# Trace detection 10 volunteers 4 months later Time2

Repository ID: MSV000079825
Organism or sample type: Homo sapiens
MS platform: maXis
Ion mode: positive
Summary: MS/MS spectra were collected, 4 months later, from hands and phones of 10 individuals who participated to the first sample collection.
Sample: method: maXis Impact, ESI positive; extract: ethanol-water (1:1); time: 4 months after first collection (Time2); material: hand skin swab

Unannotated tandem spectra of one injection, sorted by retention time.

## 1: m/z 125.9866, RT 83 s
84.9590 / 999; 88.9925 / 219; 97.0116 / 412; 97.0312 / 815; 102.9710 / 456; 106.0272 / 237; 114.0299 / 368

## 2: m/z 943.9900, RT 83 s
296.9376 / 160; 395.9885 / 219; 434.8588 / 173; 553.8530 / 170; 615.8672 / 186; 717.4304 / 229; 719.4789 / 173; 766.4187 / 163; 942.0340 / 206; 943.9889 / 999

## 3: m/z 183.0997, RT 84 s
97.9713 / 55; 123.0821 / 55; 141.9595 / 232; 143.9581 / 98; 151.1142 / 66; 155.1086 / 59; 159.9703 / 124; 165.0283 / 55; 165.0925 / 88; 183.1008 / 999

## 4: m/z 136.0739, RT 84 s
93.0385 / 360; 116.8955 / 205; 117.9588 / 335; 136.0753 / 999

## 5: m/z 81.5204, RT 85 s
79.0162 / 999

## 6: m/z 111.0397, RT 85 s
77.9977 / 765; 87.0042 / 882; 88.0245 / 999; 90.0602 / 571; 99.0233 / 169; 100.0320 / 739; 101.9018 / 843; 101.9460 / 337; 109.0237 / 661; 111.0425 / 584

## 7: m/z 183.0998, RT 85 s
97.9689 / 85; 121.0635 / 39; 123.1108 / 40; 129.0345 / 46; 141.9587 / 259; 143.1437 / 39; 143.9608 / 79; 159.9697 / 116; 161.9693 / 68; 183.0990 / 999

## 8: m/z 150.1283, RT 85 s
80.9912 / 49; 88.0189 / 44; 105.0254 / 36; 107.0523 / 43; 117.9566 / 35; 128.0102 / 47; 132.0019 / 116; 135.1056 / 48; 140.0531 / 51; 150.1284 / 999

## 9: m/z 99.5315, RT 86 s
79.0206 / 641; 88.0266 / 508; 88.5256 / 400; 90.5066 / 633; 90.5275 / 500; 97.5180 / 649; 99.5318 / 999

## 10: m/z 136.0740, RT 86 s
76.9310 / 346; 95.0845 / 121; 97.9881 / 384; 107.9768 / 357; 126.0430 / 351; 136.0727 / 999

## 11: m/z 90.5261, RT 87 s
78.8721 / 168; 79.0173 / 999; 88.0222 / 871

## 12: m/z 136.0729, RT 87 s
102.9876 / 166; 106.0150 / 182; 133.9871 / 130; 134.0562 / 169; 136.0723 / 999

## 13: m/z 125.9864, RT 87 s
84.9618 / 999; 99.0036 / 453; 99.0452 / 462; 102.9715 / 629; 106.0252 / 527; 107.0853 / 416; 108.0348 / 509; 108.9917 / 546; 115.0250 / 444; 120.9957 / 601

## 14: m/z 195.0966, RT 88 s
89.0683 / 922; 107.0916 / 753; 110.0111 / 769; 128.1365 / 969; 136.0733 / 784; 136.9266 / 999; 137.0734 / 922; 139.0682 / 876; 142.9820 / 845; 171.0629 / 815

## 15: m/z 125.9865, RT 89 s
84.9601 / 999; 96.0204 / 423; 97.0622 / 410; 107.0071 / 410; 108.0472 / 357; 111.9673 / 364; 115.0503 / 457; 118.0065 / 450; 124.0557 / 529; 125.9847 / 344

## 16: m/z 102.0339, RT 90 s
79.0175 / 999; 82.0191 / 285; 84.9570 / 226; 88.0221 / 591; 91.0269 / 376; 97.0332 / 537

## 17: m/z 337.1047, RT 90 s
127.0484 / 237; 143.0367 / 187; 175.0449 / 224; 183.0954 / 168; 193.0099 / 180; 198.9218 / 168; 225.1033 / 215; 254.9135 / 240; 293.9686 / 209; 337.1044 / 999

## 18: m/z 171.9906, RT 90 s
88.0115 / 407; 114.0944 / 999; 125.9739 / 592; 125.9895 / 521; 128.0374 / 548; 130.0245 / 486; 131.0250 / 416; 132.0033 / 902; 150.0140 / 796; 151.0141 / 504

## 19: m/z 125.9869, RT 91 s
83.0460 / 274; 84.9585 / 999; 97.0293 / 264; 98.9620 / 350; 99.0789 / 284; 106.9947 / 172; 115.0268 / 304; 116.9860 / 238; 124.0424 / 299

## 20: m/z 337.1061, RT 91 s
183.1034 / 297; 194.9640 / 224; 195.0752 / 224; 223.0996 / 265; 227.0992 / 228; 262.1485 / 269; 279.0163 / 265; 294.7299 / 246; 308.0451 / 287; 337.1028 / 999

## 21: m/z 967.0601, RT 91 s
410.7254 / 380; 413.9261 / 320; 431.9670 / 347; 453.4813 / 306; 476.8518 / 394; 644.4429 / 353; 694.0047 / 326; 789.9642 / 353; 922.0104 / 999; 924.0259 / 340

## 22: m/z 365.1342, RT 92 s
165.0514 / 428; 176.1869 / 396; 184.0013 / 500; 219.9464 / 412; 241.0681 / 389; 285.1129 / 579; 292.9967 / 444; 326.9193 / 380; 344.1949 / 634; 365.1324 / 999

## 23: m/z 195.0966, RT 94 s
91.0509 / 576; 128.0193 / 504; 130.9703 / 414; 136.0787 / 999; 138.0696 / 576; 139.0752 / 585; 167.0673 / 576; 172.0821 / 513; 177.9587 / 567; 185.0531 / 585

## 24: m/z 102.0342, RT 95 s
79.0182 / 654; 83.8988 / 77; 84.9591 / 115; 85.0696 / 51; 88.0235 / 999; 89.0395 / 100; 90.0924 / 50; 91.0223 / 82; 97.0300 / 251; 100.0318 / 86

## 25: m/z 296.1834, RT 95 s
163.1520 / 164; 183.0994 / 999; 212.9253 / 195; 214.9163 / 181; 233.0795 / 160; 234.0224 / 185; 249.0593 / 247; 272.9887 / 167; 275.1699 / 174; 275.2657 / 195

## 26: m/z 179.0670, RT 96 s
90.9749 / 626; 101.9481 / 494; 121.0285 / 637; 133.0098 / 834; 143.9688 / 571; 144.1074 / 516; 149.0492 / 637; 150.0111 / 999; 160.9857 / 670; 162.0810 / 692

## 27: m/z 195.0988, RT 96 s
105.0377 / 360; 107.0503 / 344; 132.0041 / 442; 135.0397 / 631; 135.1206 / 344; 136.0753 / 999; 139.0657 / 336; 143.1080 / 442; 161.9771 / 442; 165.0514 / 467

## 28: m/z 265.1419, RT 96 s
134.9402 / 799; 197.1236 / 576; 202.0836 / 740; 205.1193 / 576; 238.9191 / 999; 242.8885 / 540; 243.9411 / 540; 248.8583 / 576; 261.1955 / 658; 265.1398 / 764

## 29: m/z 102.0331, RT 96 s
79.0176 / 999; 79.0560 / 119; 81.0002 / 111; 82.0226 / 184; 88.0240 / 935; 89.0245 / 118; 90.0207 / 100; 91.0276 / 116; 97.0275 / 286; 100.0323 / 135

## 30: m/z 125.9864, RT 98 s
84.0822 / 337; 84.9603 / 999; 91.0357 / 496; 91.0945 / 110; 96.9685 / 447; 99.0829 / 306; 102.9735 / 245; 107.0853 / 288; 108.0886 / 337; 115.0332 / 380

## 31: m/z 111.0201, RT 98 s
79.0164 / 923; 87.0061 / 610; 88.0243 / 669; 91.0243 / 542; 91.9380 / 483; 93.0078 / 483; 97.0284 / 999; 98.0081 / 618; 99.0195 / 703; 100.0105 / 610

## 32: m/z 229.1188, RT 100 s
99.9862 / 554; 118.0849 / 419; 118.9400 / 404; 168.9788 / 310; 182.0948 / 331; 183.1114 / 989; 186.9824 / 336; 202.7857 / 336; 213.1082 / 305; 229.1167 / 999

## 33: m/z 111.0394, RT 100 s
82.0208 / 677; 87.0038 / 843; 88.0002 / 621; 88.0245 / 644; 89.0057 / 588; 96.0086 / 999; 97.0266 / 699; 99.0095 / 677; 100.0322 / 788; 106.0169 / 721

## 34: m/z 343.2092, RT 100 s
105.0478 / 453; 109.0985 / 509; 163.0757 / 721; 180.0007 / 490; 183.1002 / 999; 197.0760 / 490; 299.0505 / 500; 313.2046 / 500; 325.1115 / 611; 328.2338 / 527

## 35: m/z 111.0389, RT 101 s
88.0189 / 789; 91.0280 / 999; 100.0141 / 828; 107.0090 / 631

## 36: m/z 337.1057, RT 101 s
136.0777 / 344; 183.0963 / 291; 185.0989 / 359; 199.0647 / 286; 206.0952 / 281; 223.0951 / 480; 225.1209 / 330; 303.2329 / 340; 335.2115 / 276; 337.1051 / 999

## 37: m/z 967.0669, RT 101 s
248.9335 / 265; 339.9321 / 269; 351.9399 / 343; 488.9658 / 226; 500.0877 / 248; 556.7982 / 221; 565.9509 / 243; 741.7060 / 248; 922.0019 / 999; 923.0207 / 291

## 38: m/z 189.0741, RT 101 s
125.1330 / 319; 143.1151 / 324; 143.9821 / 406; 143.9978 / 302; 146.0588 / 999; 147.0658 / 335; 147.9548 / 302; 162.0542 / 307; 165.0002 / 285; 167.0105 / 280

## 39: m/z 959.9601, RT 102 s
136.0755 / 652; 398.0349 / 666; 403.9211 / 999; 408.3370 / 854; 410.9714 / 796; 429.9384 / 710; 502.1643 / 608; 766.9923 / 681; 904.5966 / 912; 958.0020 / 869

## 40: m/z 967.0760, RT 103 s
211.0794 / 310; 361.8925 / 449; 477.9998 / 367; 566.9507 / 354; 679.5939 / 348; 806.2128 / 303; 920.3657 / 310; 922.0159 / 999; 922.0933 / 360; 923.0081 / 778

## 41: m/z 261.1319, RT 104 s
86.0961 / 224; 99.0472 / 214; 132.1002 / 423; 153.0558 / 210; 183.0960 / 235; 199.0678 / 224; 207.1425 / 210; 227.0514 / 250; 233.0675 / 235; 261.1304 / 999

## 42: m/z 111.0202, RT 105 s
77.9996 / 357; 79.0189 / 324; 86.9950 / 502; 88.0270 / 999; 91.0034 / 246; 97.0293 / 318; 98.0120 / 385; 100.0126 / 603; 100.0368 / 564; 105.1275 / 452

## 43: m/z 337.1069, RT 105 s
120.0845 / 623; 179.0701 / 400; 183.1008 / 471; 192.0102 / 599; 237.7731 / 488; 291.0819 / 431; 293.1126 / 400; 296.1530 / 448; 325.0543 / 408; 337.1049 / 999

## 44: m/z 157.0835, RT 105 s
97.0665 / 516; 116.9839 / 351; 123.0116 / 377; 128.9555 / 370; 137.0500 / 344; 138.0069 / 423; 139.0822 / 423; 147.0466 / 602; 155.0641 / 344; 157.0852 / 999

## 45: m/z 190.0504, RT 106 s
105.9597 / 504; 107.0874 / 542; 125.9841 / 476; 144.0429 / 466; 148.0741 / 647; 148.9763 / 599; 154.9699 / 552; 159.0774 / 619; 186.9748 / 580; 190.0519 / 999

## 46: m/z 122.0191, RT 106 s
79.0153 / 519; 84.9540 / 571; 100.0341 / 999; 102.9675 / 779; 104.1218 / 246; 110.0423 / 714; 122.0229 / 661

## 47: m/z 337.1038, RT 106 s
143.9998 / 289; 151.0286 / 254; 157.0829 / 365; 206.0867 / 456; 223.0890 / 370; 271.0880 / 284; 275.0840 / 238; 285.0926 / 284; 287.0484 / 259; 337.1049 / 999

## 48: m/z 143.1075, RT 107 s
84.9600 / 999; 97.1155 / 684; 101.9468 / 537; 102.9687 / 518; 106.0067 / 500; 112.0451 / 629; 125.0944 / 971; 125.9843 / 638; 140.0367 / 592; 143.1040 / 537

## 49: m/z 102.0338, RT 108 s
79.0180 / 999; 84.9606 / 104; 88.0231 / 489; 88.0506 / 93; 90.0206 / 57; 91.0270 / 102; 91.0736 / 81; 97.0303 / 271; 99.9902 / 62; 100.0291 / 107

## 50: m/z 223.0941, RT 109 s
97.9647 / 131; 101.9501 / 168; 137.0570 / 136; 164.9798 / 160; 167.0492 / 136; 182.9769 / 217; 183.1761 / 153; 187.0701 / 126; 207.0979 / 148; 223.0946 / 999

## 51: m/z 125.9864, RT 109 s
84.9602 / 999; 97.9923 / 441; 106.0252 / 583; 114.0257 / 641; 115.0246 / 458; 121.0351 / 233; 125.9872 / 425

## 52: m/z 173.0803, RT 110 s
92.9522 / 353; 96.9372 / 340; 109.0647 / 486; 122.0202 / 426; 125.9870 / 353; 132.0004 / 433; 141.9746 / 426; 155.1087 / 939; 156.0470 / 426; 173.0816 / 999

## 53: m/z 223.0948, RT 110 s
134.9449 / 166; 158.9946 / 170; 159.1075 / 172; 182.9867 / 318; 183.0981 / 172; 191.1288 / 199; 199.0537 / 172; 202.0667 / 196; 212.0782 / 193; 223.0944 / 999

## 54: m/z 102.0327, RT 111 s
79.0182 / 999; 80.0109 / 90; 84.9622 / 118; 86.9727 / 99; 88.0040 / 125; 88.0230 / 618; 89.0245 / 94; 91.0253 / 200; 96.9744 / 120; 100.0341 / 94

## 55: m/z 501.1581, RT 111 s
123.0469 / 373; 149.9350 / 353; 219.0117 / 386; 239.0946 / 440; 297.0613 / 373; 300.0923 / 420; 360.9278 / 406; 427.1740 / 413; 498.5184 / 480; 501.1608 / 999

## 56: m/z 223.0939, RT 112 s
95.0865 / 139; 141.9628 / 129; 158.0674 / 153; 159.8691 / 127; 161.1348 / 136; 167.0364 / 134; 203.0580 / 141; 211.0566 / 172; 220.0615 / 167; 223.0957 / 999

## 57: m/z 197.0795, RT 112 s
114.0884 / 731; 125.9828 / 999; 154.9377 / 746; 155.9377 / 880; 167.0647 / 910; 172.0533 / 880; 172.9839 / 835; 179.1101 / 761; 181.0116 / 850; 187.1300 / 969

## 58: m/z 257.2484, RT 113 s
107.0874 / 985; 109.0986 / 818; 111.0489 / 818; 128.0125 / 777; 137.0174 / 846; 185.0178 / 888; 185.0936 / 999; 197.0930 / 901; 233.0340 / 929; 250.9569 / 957

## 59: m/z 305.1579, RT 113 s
122.0335 / 173; 125.1020 / 164; 138.0631 / 198; 143.1081 / 213; 201.0862 / 170; 230.0239 / 195; 260.1514 / 164; 261.0670 / 170; 265.0600 / 288; 305.1548 / 999

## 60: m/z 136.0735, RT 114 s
106.9845 / 111; 106.9989 / 215; 118.0995 / 359; 119.0509 / 346; 121.9544 / 242; 136.0711 / 999

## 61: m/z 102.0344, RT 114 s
79.0178 / 892; 79.0578 / 30; 84.9559 / 62; 88.0233 / 999; 90.0018 / 65; 91.0281 / 37; 92.1079 / 28; 97.0285 / 219; 99.0433 / 72; 100.0341 / 65

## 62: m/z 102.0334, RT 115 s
78.9216 / 78; 79.0175 / 999; 82.0407 / 104; 83.0043 / 80; 84.9650 / 80; 88.0236 / 534; 91.0273 / 205; 97.0277 / 436; 99.0056 / 97; 100.0368 / 92

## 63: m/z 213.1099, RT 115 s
83.0079 / 363; 111.0216 / 416; 125.0574 / 357; 125.0908 / 321; 125.9868 / 999; 144.0022 / 458; 162.0060 / 321; 167.0030 / 357; 176.0522 / 446; 213.1107 / 327

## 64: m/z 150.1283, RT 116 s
80.9906 / 54; 118.9726 / 64; 121.0526 / 62; 128.0192 / 60; 130.9656 / 99; 132.0048 / 155; 135.0990 / 55; 136.1125 / 76; 140.9472 / 66; 150.1273 / 999

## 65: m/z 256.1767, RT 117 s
83.0841 / 455; 110.0673 / 421; 137.1082 / 428; 140.1144 / 415; 172.1002 / 469; 177.1185 / 408; 215.0563 / 449; 217.0690 / 476; 238.0523 / 476; 239.1513 / 999

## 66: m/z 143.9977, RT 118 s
84.9620 / 699; 97.1023 / 899; 100.0320 / 749; 107.0852 / 662; 117.9739 / 625; 122.0229 / 587; 125.9882 / 712; 127.0976 / 587; 129.0187 / 662; 143.9957 / 999

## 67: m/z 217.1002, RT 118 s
97.0939 / 248; 125.9872 / 217; 130.0675 / 331; 144.0803 / 579; 145.0844 / 369; 154.0199 / 217; 157.0704 / 238; 160.9857 / 207; 171.1381 / 224; 217.1036 / 999

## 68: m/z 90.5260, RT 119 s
78.9728 / 322; 79.0164 / 446; 88.0246 / 999; 88.0413 / 408; 89.0057 / 370

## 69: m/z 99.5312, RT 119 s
78.9996 / 500; 79.0206 / 611; 83.9954 / 500; 88.0240 / 999; 91.0280 / 278; 97.9982 / 574

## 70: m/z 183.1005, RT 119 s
87.1008 / 220; 97.9701 / 404; 120.0910 / 227; 126.0571 / 333; 141.9602 / 464; 143.9616 / 223; 159.9708 / 301; 165.0906 / 383; 168.0358 / 269; 183.0989 / 999

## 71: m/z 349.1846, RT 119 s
165.0744 / 135; 185.0838 / 167; 186.0814 / 229; 197.0426 / 138; 221.0782 / 157; 283.0733 / 125; 314.0118 / 212; 331.0524 / 190; 337.2626 / 118; 349.1843 / 999

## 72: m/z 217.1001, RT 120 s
125.0952 / 265; 125.9850 / 245; 131.0021 / 265; 143.0295 / 245; 144.0804 / 999; 153.1124 / 249; 172.1055 / 270; 183.0549 / 245; 188.9119 / 253; 217.0996 / 833

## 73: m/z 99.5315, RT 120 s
81.0701 / 614; 83.9973 / 710; 88.0161 / 999; 91.0223 / 626; 97.0285 / 903

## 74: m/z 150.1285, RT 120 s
104.0101 / 57; 107.0503 / 44; 110.0076 / 97; 126.0207 / 56; 128.0199 / 149; 135.1064 / 60; 141.0655 / 54; 146.9645 / 60; 147.0514 / 55; 150.1297 / 999

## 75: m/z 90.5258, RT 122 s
79.0176 / 999; 88.0241 / 936; 88.1198 / 102; 89.0001 / 503; 89.0226 / 370

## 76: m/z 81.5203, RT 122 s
79.0196 / 999; 79.5115 / 355; 79.7157 / 599

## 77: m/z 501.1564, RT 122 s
301.0959 / 230; 304.0551 / 234; 326.0418 / 226; 327.1028 / 264; 372.1372 / 253; 377.0562 / 230; 449.1307 / 226; 487.2558 / 226; 493.7440 / 268; 501.1631 / 999

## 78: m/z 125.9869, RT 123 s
78.9994 / 984; 84.9619 / 691; 85.0090 / 735; 97.0371 / 881; 97.9903 / 999; 102.0265 / 779; 105.0153 / 881; 107.0524 / 720; 125.9869 / 925

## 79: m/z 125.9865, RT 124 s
79.0578 / 252; 84.9605 / 999; 84.9779 / 284; 97.9923 / 261; 102.9715 / 192; 125.9841 / 440

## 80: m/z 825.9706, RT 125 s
235.0313 / 135; 236.8870 / 135; 291.0107 / 189; 297.9298 / 128; 323.9430 / 130; 358.9643 / 145; 581.9345 / 261; 582.9209 / 141; 693.9537 / 166; 825.9683 / 999

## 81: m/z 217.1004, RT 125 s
98.9719 / 500; 99.0876 / 493; 130.0611 / 425; 132.0727 / 405; 144.0815 / 999; 183.1016 / 635; 183.1304 / 405; 184.0311 / 412; 210.0600 / 405; 217.0992 / 965

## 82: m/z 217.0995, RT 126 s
99.0498 / 187; 111.1202 / 185; 144.0803 / 763; 145.0826 / 278; 156.0744 / 216; 183.1040 / 417; 199.1276 / 204; 201.1175 / 179; 204.0831 / 196; 217.0993 / 999

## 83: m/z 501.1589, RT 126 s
104.0690 / 198; 183.0307 / 205; 267.1182 / 198; 325.0651 / 251; 325.2661 / 244; 354.9372 / 247; 369.1295 / 222; 463.1102 / 265; 491.4647 / 201; 501.1596 / 999

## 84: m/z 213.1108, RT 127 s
95.0890 / 999; 143.9949 / 828; 153.0433 / 731; 153.0902 / 670; 170.1191 / 706; 178.0941 / 670; 195.1075 / 804; 196.0967 / 719; 203.0799 / 706; 211.0563 / 853

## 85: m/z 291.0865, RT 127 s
91.0565 / 585; 123.0432 / 999; 127.0371 / 603; 139.0374 / 936; 165.0579 / 963; 177.0544 / 585; 203.0580 / 540; 214.1060 / 567; 251.0799 / 576; 289.0956 / 549

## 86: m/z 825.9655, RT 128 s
183.0981 / 134; 248.9087 / 224; 498.9674 / 168; 500.9477 / 136; 526.6918 / 134; 566.5815 / 168; 579.9331 / 144; 739.9247 / 146; 823.3409 / 134; 825.9697 / 999

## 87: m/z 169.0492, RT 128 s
96.0282 / 367; 109.0342 / 461; 123.1176 / 291; 130.0041 / 269; 141.0544 / 712; 141.0963 / 318; 147.0515 / 264; 158.0424 / 322; 163.0682 / 327; 169.0519 / 999

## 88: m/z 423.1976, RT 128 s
139.0379 / 222; 144.0812 / 170; 171.0004 / 168; 223.0948 / 999; 225.1042 / 547; 241.0373 / 183; 241.0899 / 168; 276.2607 / 165; 291.0926 / 230; 320.0610 / 175

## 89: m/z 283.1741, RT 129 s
95.0866 / 557; 133.0891 / 590; 135.0768 / 582; 137.0617 / 524; 151.1120 / 606; 160.0806 / 524; 177.1091 / 999; 183.0390 / 565; 215.0639 / 590; 223.0945 / 655

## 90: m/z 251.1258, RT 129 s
95.0885 / 159; 97.9924 / 173; 100.0361 / 159; 109.0966 / 156; 165.0899 / 181; 189.0517 / 170; 211.9949 / 154; 215.0741 / 198; 233.0858 / 178; 251.1261 / 999

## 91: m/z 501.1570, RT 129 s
136.0593 / 127; 223.0964 / 142; 231.0696 / 113; 291.9044 / 140; 299.1026 / 230; 368.0446 / 135; 421.1407 / 119; 441.9727 / 133; 457.1339 / 152; 501.1552 / 999

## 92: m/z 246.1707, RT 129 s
86.0952 / 450; 132.0289 / 556; 137.0944 / 423; 167.0695 / 483; 175.0503 / 476; 183.1090 / 635; 187.0969 / 648; 200.0265 / 430; 209.1217 / 450; 246.1702 / 999

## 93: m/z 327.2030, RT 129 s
133.0883 / 307; 143.1082 / 275; 173.1595 / 301; 200.1053 / 296; 221.0746 / 301; 258.0723 / 291; 267.2680 / 322; 282.0633 / 322; 293.0685 / 391; 327.2018 / 999

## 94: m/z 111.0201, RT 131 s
79.0189 / 591; 88.0022 / 599; 88.0208 / 999; 89.0039 / 591; 91.0224 / 417; 97.0274 / 669; 98.0081 / 669; 100.0102 / 990; 102.0325 / 643; 109.0134 / 599

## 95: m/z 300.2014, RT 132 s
89.0583 / 137; 108.0886 / 109; 133.0865 / 208; 134.0885 / 107; 171.0575 / 115; 187.0461 / 109; 192.0516 / 109; 268.0726 / 266; 283.1768 / 999; 300.2006 / 107

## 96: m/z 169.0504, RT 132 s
86.9950 / 271; 93.0363 / 479; 123.0873 / 241; 124.0446 / 227; 136.0314 / 260; 146.0371 / 267; 150.0617 / 245; 158.0323 / 260; 159.0730 / 289; 169.0531 / 999

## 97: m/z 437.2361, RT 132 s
125.0952 / 135; 131.0773 / 153; 183.1035 / 144; 185.0923 / 171; 212.9718 / 137; 286.9170 / 133; 313.0815 / 140; 321.1202 / 231; 365.8522 / 171; 437.2340 / 999

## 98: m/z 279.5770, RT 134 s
95.0495 / 545; 151.0800 / 825; 153.0525 / 522; 201.0662 / 515; 220.0938 / 484; 254.0559 / 583; 255.0689 / 462; 259.0660 / 477; 268.0701 / 999; 269.0704 / 477

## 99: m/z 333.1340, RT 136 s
102.0600 / 408; 133.0487 / 375; 137.0633 / 999; 138.0582 / 381; 139.0116 / 401; 149.0600 / 434; 167.0686 / 743; 239.0631 / 388; 271.1075 / 473; 315.1200 / 414

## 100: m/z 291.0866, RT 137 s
110.0735 / 313; 123.0423 / 369; 139.0364 / 999; 169.0511 / 320; 222.0882 / 223; 233.0662 / 254; 251.0890 / 261; 273.2220 / 223; 283.0730 / 247; 289.1482 / 279

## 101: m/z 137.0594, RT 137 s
79.0205 / 267; 99.0788 / 150; 115.0437 / 320; 117.9645 / 320; 119.0224 / 296; 120.0473 / 495; 122.0355 / 209; 123.0423 / 218; 126.0446 / 315; 137.0631 / 999

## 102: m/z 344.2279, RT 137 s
133.0846 / 264; 153.0538 / 222; 168.0538 / 117; 181.0499 / 116; 184.2036 / 125; 185.0803 / 999; 211.0705 / 153; 319.0501 / 173; 327.2007 / 325; 344.2261 / 276

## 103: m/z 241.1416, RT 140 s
107.0792 / 184; 109.0675 / 190; 123.0426 / 199; 141.0939 / 208; 167.0005 / 208; 176.1157 / 224; 189.0435 / 221; 209.0489 / 190; 239.0578 / 196; 241.1441 / 999

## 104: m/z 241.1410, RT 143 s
99.0847 / 352; 123.0786 / 150; 126.9765 / 157; 130.0130 / 167; 167.1443 / 155; 183.1060 / 165; 218.9821 / 175; 219.0665 / 194; 223.1098 / 172; 241.1411 / 999

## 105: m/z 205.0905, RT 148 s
95.0865 / 61; 159.1060 / 57; 161.0658 / 253; 173.0651 / 65; 173.0878 / 76; 181.0518 / 73; 183.0791 / 148; 184.0932 / 61; 192.0323 / 63; 205.0915 / 999

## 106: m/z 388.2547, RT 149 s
89.0601 / 152; 95.0850 / 201; 133.0855 / 222; 135.1142 / 104; 177.1131 / 152; 207.1383 / 433; 225.1465 / 113; 371.2288 / 999; 372.2319 / 207; 388.2549 / 463

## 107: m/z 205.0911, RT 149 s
135.1230 / 118; 139.0470 / 120; 143.9379 / 103; 161.0683 / 125; 161.1273 / 122; 183.0804 / 406; 186.0752 / 106; 188.1442 / 120; 195.1309 / 111; 205.0899 / 999

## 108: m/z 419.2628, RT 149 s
137.0803 / 54; 164.0956 / 62; 166.1169 / 53; 179.0702 / 54; 193.1315 / 158; 210.1352 / 999; 210.8280 / 57; 211.1380 / 134; 212.1391 / 53; 360.6519 / 54

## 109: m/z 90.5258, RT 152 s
79.0164 / 719; 83.8843 / 79; 88.0010 / 309; 88.0246 / 999; 88.1012 / 79

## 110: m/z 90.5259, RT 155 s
79.0187 / 999; 85.9198 / 313; 88.0231 / 974

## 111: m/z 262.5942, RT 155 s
128.0238 / 227; 137.0966 / 208; 154.0570 / 217; 159.0773 / 287; 244.0903 / 224; 245.1227 / 221; 251.0857 / 999; 252.0900 / 302; 260.0922 / 265; 261.0862 / 224

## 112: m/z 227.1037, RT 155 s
127.0708 / 96; 163.0403 / 66; 175.0264 / 62; 185.0747 / 59; 189.0486 / 160; 191.1535 / 59; 205.0889 / 197; 206.0367 / 60; 207.0879 / 73; 227.1045 / 999

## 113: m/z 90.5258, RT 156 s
79.0180 / 999; 80.4084 / 260; 88.0214 / 506; 90.5270 / 520

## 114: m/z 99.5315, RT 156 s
79.0241 / 197; 88.0002 / 999; 88.0235 / 900; 89.0019 / 830; 90.8818 / 520; 91.0071 / 310; 98.0139 / 844

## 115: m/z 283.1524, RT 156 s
206.0724 / 179; 213.1780 / 169; 219.1382 / 177; 223.0891 / 363; 229.0739 / 174; 251.0821 / 653; 265.1461 / 242; 268.0752 / 182; 281.1878 / 197; 283.1527 / 999

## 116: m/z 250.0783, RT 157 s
87.0432 / 308; 115.0395 / 320; 161.1019 / 293; 163.0369 / 267; 174.0561 / 209; 190.0927 / 229; 193.0614 / 311; 215.1352 / 215; 227.1021 / 244; 250.0777 / 999

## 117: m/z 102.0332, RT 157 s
79.0171 / 698; 82.0187 / 360; 84.9567 / 183; 88.0237 / 999; 91.0242 / 188; 92.1117 / 94; 97.0287 / 368; 98.9125 / 53; 100.0323 / 872

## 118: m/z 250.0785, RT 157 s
137.0173 / 227; 150.0665 / 216; 163.0371 / 308; 175.0948 / 190; 184.0546 / 369; 189.0487 / 213; 193.0632 / 694; 215.0417 / 283; 227.1024 / 473; 250.0780 / 999
